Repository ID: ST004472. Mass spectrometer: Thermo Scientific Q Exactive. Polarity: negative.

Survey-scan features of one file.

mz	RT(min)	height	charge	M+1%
201.025	3.13	1.7e5	-	-
141.017	3.14	4.6e6	1	5
100.004	3.14	4.0e5	-	-
116.071	3.14	3.9e5	1	7
113.022	3.14	1.8e5	-	-
115.003	3.14	1.4e5	-	-
389.542	3.17	1.9e5	-	-
121.014	3.17	1.5e5	-	-
116.972	3.18	1.9e5	-	-
85.999	3.19	1.9e6	-	-
106.041	3.19	1.4e5	-	-
156.990	3.20	3.3e5	-	-
221.030	3.20	1.9e5	-	-
232.979	3.36	1.5e5	-	-
108.996	3.36	3.6e5	-	-
176.983	3.48	1.3e5	-	-
186.103	3.83	5.5e5	-	-
221.104	3.85	1.5e5	-	-
144.045	3.97	3.9e5	-	-
313.078	4.03	1.7e5	-	-
276.029	4.11	2.5e5	-	-
78.918	4.13	2.4e5	-	-
149.024	4.13	1.6e5	-	-
226.029	4.21	1.6e5	-	-
135.945	4.24	1.6e5	-	-
309.170	4.25	2.6e5	1	19
299.201	4.25	1.5e5	1	23
311.295	4.28	2.1e5	1	26
391.287	4.28	1.6e5	-	-
283.264	4.28	1.2e7	1	19
281.248	4.28	9.9e5	1	20
166.062	4.28	4.7e5	-	-
447.133	4.28	1.7e5	1	20
379.251	4.29	4.3e5	1	22
112.999	4.29	1.5e5	-	-
137.986	4.29	1.3e5	-	-
119.976	4.29	3.5e5	-	-
269.248	4.30	3.4e5	1	19
255.233	4.30	1.9e7	1	17
351.220	4.30	5.8e5	1	18
